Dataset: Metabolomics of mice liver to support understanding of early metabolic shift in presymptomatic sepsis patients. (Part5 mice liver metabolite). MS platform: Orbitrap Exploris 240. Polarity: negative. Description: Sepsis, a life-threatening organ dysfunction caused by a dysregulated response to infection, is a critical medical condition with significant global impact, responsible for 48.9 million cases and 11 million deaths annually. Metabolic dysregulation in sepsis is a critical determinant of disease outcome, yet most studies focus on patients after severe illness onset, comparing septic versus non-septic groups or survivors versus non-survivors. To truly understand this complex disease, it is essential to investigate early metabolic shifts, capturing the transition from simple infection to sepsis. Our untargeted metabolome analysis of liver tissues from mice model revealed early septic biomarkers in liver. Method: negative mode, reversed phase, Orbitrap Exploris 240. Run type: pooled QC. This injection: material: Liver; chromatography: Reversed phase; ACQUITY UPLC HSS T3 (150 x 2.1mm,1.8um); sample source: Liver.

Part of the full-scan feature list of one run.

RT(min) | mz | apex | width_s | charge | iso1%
8.12 | 344.038 | 1.2e5 | 3 | - | -
8.12 | 346.054 | 1.1e5 | 4 | - | -
8.12 | 129.976 | 9.7e4 | 81 | - | -
8.12 | 336.026 | 8.7e4 | 4 | - | -
8.12 | 151.884 | 8.0e4 | 47 | - | -
8.12 | 394.085 | 7.7e4 | 3 | - | -
8.12 | 102.934 | 6.3e4 | 3 | - | -
8.12 | 476.830 | 5.5e4 | 65 | - | -
8.12 | 324.908 | 5.1e4 | 22 | - | -
8.12 | 257.919 | 4.3e4 | 43 | - | -
8.12 | 338.023 | 3.9e4 | 3 | - | -
8.13 | 404.114 | 5.9e4 | 3 | - | -
8.14 | 411.305 | 1.3e5 | 3 | - | -
8.14 | 610.810 | 5.3e4 | 71 | - | -
8.16 | 223.901 | 7.9e4 | 3 | - | -
8.16 | 102.933 | 7.1e4 | 3 | - | -
8.16 | 486.786 | 4.6e4 | 62 | - | -
8.17 | 670.780 | 7.6e4 | 53 | - | -
8.17 | 411.881 | 6.1e4 | 75 | - | -
8.17 | 754.740 | 5.4e4 | 31 | - | -
8.17 | 724.703 | 5.1e4 | 53 | - | -
8.17 | 324.881 | 4.8e4 | 41 | - | -
8.18 | 440.886 | 7.1e4 | 66 | - | -
8.18 | 556.764 | 5.2e4 | 60 | - | -
8.18 | 305.860 | 4.1e4 | 41 | - | -
8.19 | 456.862 | 1.3e5 | 60 | - | -
8.19 | 191.932 | 4.6e4 | 45 | - | -
8.19 | 295.137 | 4.2e4 | 6 | - | -
8.20 | 223.901 | 1.0e5 | 5 | - | -
8.20 | 371.901 | 8.5e4 | 70 | - | -
8.20 | 464.803 | 5.1e4 | 49 | - | -
8.20 | 617.768 | 4.2e4 | 21 | - | -
8.20 | 557.870 | 3.8e4 | 5 | - | -
8.22 | 686.752 | 9.3e4 | 70 | - | -
8.22 | 219.950 | 7.3e4 | 11 | - | -
8.23 | 404.846 | 1.6e5 | 70 | - | -
8.23 | 226.966 | 8.3e4 | 79 | - | -
8.23 | 353.849 | 6.3e4 | 60 | - | -
8.23 | 242.082 | 5.1e4 | 3 | - | -
8.23 | 294.954 | 4.9e4 | 57 | - | -
8.23 | 437.222 | 4.0e4 | 3 | - | -
8.24 | 253.919 | 1.8e5 | 64 | - | -
8.24 | 226.900 | 7.2e4 | 58 | - | -
8.24 | 204.018 | 5.3e4 | 43 | - | -
8.24 | 576.862 | 3.9e4 | 52 | - | -
8.24 | 343.893 | 3.9e4 | 33 | - | -
8.25 | 534.781 | 5.8e4 | 28 | - | -
8.25 | 310.857 | 5.7e4 | 50 | - | -
8.25 | 162.893 | 5.4e4 | 54 | - | -
8.25 | 526.851 | 5.3e4 | 60 | - | -
8.25 | 206.855 | 5.3e4 | 57 | - | -
8.26 | 318.798 | 5.2e4 | 60 | - | -
8.27 | 624.707 | 4.2e4 | 66 | - | -
8.27 | 672.780 | 3.8e4 | 18 | - | -
8.28 | 470.979 | 2.1e5 | 3 | - | -
8.28 | 456.006 | 1.6e5 | 3 | - | -
8.28 | 525.989 | 1.2e5 | 3 | - | -
8.28 | 502.009 | 4.6e4 | 3 | - | -
8.29 | 540.822 | 2.2e5 | 80 | - | -
8.29 | 229.874 | 9.4e4 | 39 | - | -
8.29 | 446.161 | 6.7e4 | 35 | - | -
8.29 | 619.767 | 4.9e4 | 31 | - | -
8.29 | 178.911 | 4.5e4 | 58 | - | -
8.30 | 219.951 | 8.3e4 | 10 | - | -
8.30 | 237.931 | 5.3e4 | 43 | - | -
8.30 | 508.874 | 5.2e4 | 42 | - | -
8.30 | 219.845 | 5.1e4 | 48 | - | -
8.31 | 378.918 | 1.2e5 | 65 | - | -
8.31 | 102.934 | 7.4e4 | 3 | - | -
8.31 | 297.827 | 7.3e4 | 60 | - | -
8.31 | 251.938 | 3.8e4 | 55 | - | -
8.32 | 524.775 | 4.6e4 | 45 | - | -
8.32 | 224.909 | 3.9e4 | 47 | - | -
8.34 | 162.839 | 1.7e5 | 65 | - | -
8.34 | 593.796 | 6.6e4 | 32 | - | -
8.34 | 586.818 | 5.7e4 | 48 | - | -
8.34 | 191.932 | 4.6e4 | 16 | - | -
8.34 | 294.880 | 4.4e4 | 60 | - | -
8.36 | 91.912 | 1.4e5 | 56 | - | -
8.36 | 792.690 | 9.4e4 | 66 | - | -
8.36 | 270.971 | 4.2e4 | 38 | - | -
8.37 | 223.901 | 9.6e4 | 10 | - | -
8.37 | 471.837 | 6.7e4 | 74 | - | -
8.37 | 497.849 | 5.7e4 | 58 | - | -
8.38 | 219.951 | 8.0e4 | 9 | - | -
8.38 | 199.900 | 4.4e4 | 34 | - | -
8.38 | 87.925 | 4.2e4 | 26 | - | -
8.39 | 102.934 | 7.6e4 | 6 | - | -
8.39 | 470.838 | 7.3e4 | 60 | - | -
8.39 | 209.919 | 6.6e4 | 5 | - | -
8.39 | 446.906 | 6.1e4 | 59 | - | -
8.40 | 403.849 | 3.9e4 | 7 | - | -
8.41 | 205.014 | 6.7e4 | 53 | - | -
8.41 | 437.222 | 5.4e4 | 3 | - | -
8.42 | 608.809 | 1.4e5 | 76 | - | -
8.42 | 524.849 | 1.0e5 | 62 | - | -
8.42 | 602.793 | 9.6e4 | 64 | - | -
8.42 | 245.887 | 7.4e4 | 58 | - | -
8.42 | 601.762 | 6.8e4 | 70 | - | -
8.42 | 124.891 | 4.3e4 | 24 | - | -
